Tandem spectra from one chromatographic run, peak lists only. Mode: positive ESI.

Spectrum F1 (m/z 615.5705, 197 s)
msms = [
    (615.5782,100.0),
    (376.2510,4.1),
    (256.1359,2.4),
    (361.1604,1.9),
    (581.5549,1.6),
    (228.2412,1.1),
    (611.9276,1.0),
    (353.3694,1.0),
    (239.1827,0.8),
    (87.0415,0.8),
    (491.2054,0.6),
    (161.8048,0.6),
    (375.1378,0.6),
    (134.0867,0.6)
]

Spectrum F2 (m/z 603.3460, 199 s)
msms = [
    (603.3531,100.0),
    (170.0912,2.7),
    (95.0799,2.3),
    (355.3159,1.1)
]

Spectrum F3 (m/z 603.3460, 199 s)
msms = [
    (250.1754,100.0),
    (95.0847,95.6),
    (81.0363,75.3),
    (69.0668,70.4),
    (263.0606,57.1),
    (142.0652,46.4),
    (583.5278,42.8),
    (307.2645,41.8),
    (149.1310,39.9),
    (304.2139,38.0),
    (164.1461,36.1),
    (232.0835,31.1),
    (558.5099,28.3),
    (284.2987,21.3)
]

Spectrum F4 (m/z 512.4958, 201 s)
msms = [
    (512.5011,100.0),
    (256.2611,21.3),
    (283.2616,16.6),
    (284.2687,3.3),
    (257.2652,2.8),
    (274.2708,2.3),
    (102.0897,1.9),
    (70.0642,1.9),
    (311.2880,1.7),
    (81.0326,1.2),
    (496.3951,1.2),
    (480.3558,1.2),
    (377.3109,1.0),
    (57.0686,0.9)
]

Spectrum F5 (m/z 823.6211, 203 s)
msms = [
    (823.6329,100.0),
    (267.1040,1.1),
    (505.3863,0.5)
]

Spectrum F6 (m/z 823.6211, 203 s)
msms = [
    (823.6309,100.0),
    (382.9805,1.1),
    (492.3655,0.7),
    (681.4378,0.7),
    (551.5098,0.6),
    (819.4376,0.5)
]

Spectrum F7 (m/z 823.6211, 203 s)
msms = [
    (823.6329,100.0),
    (555.4066,3.4),
    (505.3789,2.9),
    (549.3715,2.7),
    (237.1735,2.2),
    (556.4113,2.1),
    (550.3694,1.8),
    (466.1234,1.8),
    (179.1021,1.4),
    (224.1279,1.2),
    (658.5175,1.0),
    (820.2899,0.9),
    (140.1513,0.9),
    (219.0933,0.8)
]

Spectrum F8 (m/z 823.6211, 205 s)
msms = [
    (823.6308,100.0),
    (817.6741,1.1),
    (695.7476,1.0),
    (821.5156,0.8),
    (618.8026,0.7)
]

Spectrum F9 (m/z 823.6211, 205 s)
msms = [
    (823.6314,100.0),
    (391.7972,2.3),
    (505.3799,1.6),
    (714.4598,1.6),
    (251.1251,1.6),
    (716.4824,1.4),
    (405.3305,1.0),
    (259.1498,0.9),
    (408.8885,0.8),
    (261.2191,0.6),
    (478.4836,0.6),
    (819.7128,0.6),
    (665.9217,0.5)
]

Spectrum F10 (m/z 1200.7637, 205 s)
msms = [
    (1200.7706,100.0),
    (281.0511,19.5),
    (355.0693,19.0),
    (221.0775,9.6),
    (295.1080,9.2),
    (283.0501,7.1),
    (636.4268,6.8),
    (145.0875,6.2),
    (73.0529,6.1),
    (429.0857,5.9),
    (59.0471,5.4),
    (538.5547,5.3),
    (282.0510,5.1),
    (431.0868,5.1)
]

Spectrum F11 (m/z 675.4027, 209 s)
msms = [
    (675.4113,100.0),
    (489.3283,0.7)
]

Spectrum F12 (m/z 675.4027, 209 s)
msms = [
    (675.4099,100.0),
    (86.0982,0.8),
    (663.0956,0.6),
    (565.2942,0.6),
    (510.2703,0.5)
]

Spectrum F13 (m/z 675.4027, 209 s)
msms = [
    (675.4100,100.0),
    (223.0620,2.5),
    (529.3275,2.2),
    (219.1692,2.1),
    (335.1088,2.1),
    (660.3821,1.8),
    (248.1035,1.5),
    (59.0600,1.4),
    (436.3739,1.4),
    (509.2760,0.9),
    (234.1035,0.9),
    (509.2509,0.8),
    (261.0959,0.7),
    (672.5585,0.7)
]

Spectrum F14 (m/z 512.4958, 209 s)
msms = [
    (512.5021,100.0),
    (256.2600,26.3),
    (283.2631,14.2),
    (311.2967,11.0),
    (284.2644,5.5),
    (257.2658,4.9),
    (59.0738,3.6),
    (102.0933,2.5),
    (228.2266,2.3),
    (71.0858,2.0),
    (339.3225,1.9),
    (253.1891,1.6),
    (209.1090,1.4),
    (89.0805,1.4)
]

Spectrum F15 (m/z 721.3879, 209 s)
msms = [
    (721.3975,100.0),
    (231.1915,1.7),
    (575.3102,0.9),
    (706.3760,0.7),
    (717.9105,0.6),
    (717.2437,0.6)
]

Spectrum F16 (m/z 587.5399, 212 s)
msms = [
    (587.5483,100.0),
    (81.0292,3.1),
    (350.2304,2.8),
    (252.1666,2.1),
    (251.1798,1.9),
    (352.3967,1.9),
    (504.1494,1.7),
    (135.1130,1.1),
    (584.4863,1.1),
    (419.3112,1.0),
    (115.0693,1.0),
    (574.3942,0.9),
    (584.3774,0.9),
    (476.3475,0.9)
]

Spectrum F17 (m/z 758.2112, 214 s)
msms = [
    (281.0488,100.0),
    (503.1028,83.6),
    (758.2209,62.0),
    (429.0865,53.1),
    (504.1071,39.6),
    (355.0664,38.0),
    (505.1038,32.9),
    (221.0841,25.3),
    (147.0652,25.2),
    (282.0500,23.2),
    (430.0818,19.8),
    (341.0146,13.2),
    (207.0315,13.0),
    (283.0485,12.6)
]

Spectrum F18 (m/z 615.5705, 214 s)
msms = [
    (615.5761,100.0),
    (331.1813,1.9),
    (304.9843,1.3),
    (87.0412,1.2),
    (349.3396,1.0),
    (205.0707,0.9),
    (458.3118,0.8),
    (549.1816,0.6)
]

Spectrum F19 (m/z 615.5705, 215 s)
msms = [
    (615.5774,100.0),
    (137.0776,3.7),
    (331.1805,3.3),
    (73.0258,3.2),
    (331.3352,2.4),
    (120.0436,2.3),
    (75.0425,2.2),
    (87.0476,2.1),
    (523.5450,2.0),
    (353.3561,1.8),
    (334.3225,1.6),
    (376.2615,1.5),
    (469.3097,1.0),
    (149.0598,1.0)
]

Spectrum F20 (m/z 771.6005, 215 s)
msms = [
    (771.6116,100.0),
    (111.1132,15.1),
    (398.2434,9.5),
    (475.3226,9.4),
    (281.0455,8.1),
    (766.7896,4.5),
    (706.8170,3.1),
    (501.9564,1.9),
    (768.5466,1.5),
    (703.0991,1.4),
    (559.4393,1.4)
]

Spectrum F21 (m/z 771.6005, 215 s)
msms = [
    (771.6033,100.0),
    (59.0488,39.2),
    (402.3365,34.2),
    (489.3460,33.4),
    (399.2545,32.6),
    (99.1144,29.3),
    (195.0968,28.3),
    (340.2842,28.3),
    (398.2328,27.6),
    (553.3408,27.0),
    (184.2096,24.6),
    (599.5044,22.4),
    (515.3330,19.2),
    (81.0287,18.1)
]

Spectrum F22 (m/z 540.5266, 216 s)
msms = [
    (311.2898,100.0),
    (284.2927,96.7),
    (283.2607,79.4),
    (256.2616,74.4),
    (284.2589,29.9),
    (88.0768,26.8),
    (257.2668,24.2),
    (312.3269,20.9),
    (285.3002,19.1),
    (210.1113,16.1),
    (538.5789,13.3),
    (302.2959,12.1),
    (524.3911,11.2),
    (312.2909,10.6)
]

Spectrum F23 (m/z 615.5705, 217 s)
msms = [
    (615.5789,100.0),
    (313.2164,1.8),
    (586.7141,1.5),
    (303.2148,1.1),
    (614.0342,0.7)
]

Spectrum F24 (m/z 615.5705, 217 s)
msms = [
    (615.5781,100.0),
    (87.0446,2.4),
    (496.4100,2.0),
    (423.2425,1.4),
    (113.0974,1.4),
    (304.9715,1.3),
    (310.2781,1.2),
    (416.3131,0.8),
    (189.1785,0.7),
    (581.5093,0.5)
]

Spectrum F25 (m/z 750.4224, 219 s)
msms = [
    (750.4328,100.0),
    (83.0874,1.7),
    (603.3629,1.7),
    (303.1798,1.7),
    (350.3337,1.6),
    (87.0431,1.5),
    (175.1372,1.4),
    (340.7444,1.3),
    (481.3871,1.0),
    (681.7029,0.8),
    (700.4515,0.7),
    (59.0502,0.6)
]

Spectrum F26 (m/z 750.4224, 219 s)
msms = [
    (750.4300,100.0),
    (511.2959,4.9),
    (417.2656,3.8),
    (133.0909,3.3),
    (501.2997,3.2),
    (377.2973,3.0),
    (59.0519,2.9),
    (557.3500,2.8),
    (605.3614,2.4),
    (666.3243,2.3),
    (316.1469,2.2),
    (149.1296,2.0),
    (719.5623,2.0),
    (440.9423,1.9)
]

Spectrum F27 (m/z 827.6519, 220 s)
msms = [
    (827.6632,100.0),
    (649.5244,1.4),
    (361.8032,1.3),
    (544.3706,0.9),
    (659.4774,0.9),
    (805.7239,0.8),
    (353.0418,0.8),
    (824.3820,0.6),
    (824.0074,0.6),
    (824.2918,0.5)
]

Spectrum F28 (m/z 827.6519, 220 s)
msms = [
    (827.6609,100.0),
    (781.5862,2.1),
    (206.1132,1.9),
    (689.4411,1.3),
    (101.0932,1.2),
    (555.4109,1.2),
    (439.3399,0.9),
    (307.0831,0.8),
    (661.4311,0.7),
    (543.3306,0.7),
    (823.5778,0.7),
    (565.5513,0.6),
    (745.4764,0.6),
    (555.6180,0.6)
]

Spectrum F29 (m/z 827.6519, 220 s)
msms = [
    (827.6629,100.0),
    (95.0869,3.6),
    (59.0498,3.5),
    (97.0623,3.1),
    (511.4236,2.4),
    (233.1254,2.2),
    (574.4321,1.9),
    (281.1532,1.9),
    (313.2636,1.8),
    (553.4039,1.7),
    (695.4274,1.7),
    (536.4960,1.6),
    (347.0127,1.5),
    (509.4236,1.5)
]

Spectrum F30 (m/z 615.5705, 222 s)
msms = [
    (615.5776,100.0),
    (87.0441,8.1),
    (270.9885,6.8),
    (336.3236,6.6),
    (71.0833,5.1),
    (123.1194,4.7),
    (338.3428,4.3),
    (267.0023,3.6),
    (223.0729,3.5),
    (57.0678,3.3),
    (338.2090,3.1),
    (168.1376,3.1),
    (151.0361,3.0),
    (279.2059,2.8)
]

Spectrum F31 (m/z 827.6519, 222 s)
msms = [
    (827.6602,100.0),
    (811.6426,1.5),
    (824.3018,1.3),
    (590.9067,1.1),
    (822.5751,0.8),
    (823.9443,0.8),
    (617.7489,0.8),
    (821.8514,0.6)
]

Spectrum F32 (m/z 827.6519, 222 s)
msms = [
    (827.6632,100.0),
    (81.0302,3.0),
    (265.2591,1.5),
    (474.4857,1.4),
    (71.0895,1.4),
    (783.4925,1.2),
    (157.1282,0.9),
    (366.8333,0.9),
    (524.9670,0.8),
    (687.4709,0.8),
    (689.4454,0.8),
    (824.2518,0.7),
    (824.9715,0.6)
]

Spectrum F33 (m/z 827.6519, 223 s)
msms = [
    (827.6626,100.0),
    (553.3935,5.3),
    (511.4134,4.5),
    (326.3133,2.8),
    (559.3177,2.4),
    (571.4551,2.3),
    (247.0856,2.1),
    (67.0553,2.0),
    (155.1119,1.9),
    (478.2518,1.9),
    (135.1129,1.8),
    (107.0467,1.8),
    (522.4112,1.7),
    (584.3691,1.6)
]

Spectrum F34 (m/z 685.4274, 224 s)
msms = [
    (685.4377,100.0)
]

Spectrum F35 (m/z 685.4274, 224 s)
msms = [
    (685.4374,100.0),
    (129.9862,0.7)
]

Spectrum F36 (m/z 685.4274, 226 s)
msms = [
    (685.4365,100.0),
    (685.7781,0.6)
]

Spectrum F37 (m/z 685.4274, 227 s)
msms = [
    (685.4374,100.0)
]

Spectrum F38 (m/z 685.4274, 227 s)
msms = [
    (685.4370,100.0)
]

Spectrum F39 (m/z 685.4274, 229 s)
msms = [
    (599.3214,100.0)
]

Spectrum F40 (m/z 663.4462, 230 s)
msms = [
    (495.2648,100.0),
    (439.2016,47.9),
    (496.2661,33.3),
    (440.2031,16.1),
    (551.3262,15.0),
    (552.3304,14.2),
    (383.1402,11.8),
    (327.0740,11.1),
    (384.1454,6.9),
    (57.0700,6.9),
    (497.2713,5.3),
    (91.0550,4.2),
    (498.2834,3.3),
    (134.1005,3.2)
]

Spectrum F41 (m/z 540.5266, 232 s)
msms = [
    (540.5332,100.0),
    (284.2960,4.9),
    (311.2941,4.4),
    (256.2587,4.4),
    (283.2674,2.5),
    (285.2906,1.7),
    (312.2681,1.2),
    (139.8317,0.5)
]

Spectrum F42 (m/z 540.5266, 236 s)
msms = [
    (256.2601,100.0),
    (284.2933,57.7),
    (282.2896,32.7),
    (311.2924,23.9),
    (285.2995,16.0),
    (283.2651,11.6),
    (274.2817,9.2),
    (439.2328,7.0),
    (102.0926,6.5)
]

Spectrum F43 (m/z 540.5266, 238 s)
msms = [
    (540.5319,100.0),
    (284.2902,27.8),
    (311.2900,19.8),
    (256.2631,11.7),
    (312.2924,9.5),
    (283.2649,9.4),
    (88.0761,7.5),
    (285.3072,5.7),
    (302.2910,5.3),
    (372.3381,4.3),
    (102.0935,4.0),
    (257.2618,3.2),
    (256.2315,2.9),
    (284.2615,1.8)
]

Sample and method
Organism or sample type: Antarctic bacteria
Acquired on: Agilent QTOF
Treatment: sodium nitroprusside (SNP)
Study: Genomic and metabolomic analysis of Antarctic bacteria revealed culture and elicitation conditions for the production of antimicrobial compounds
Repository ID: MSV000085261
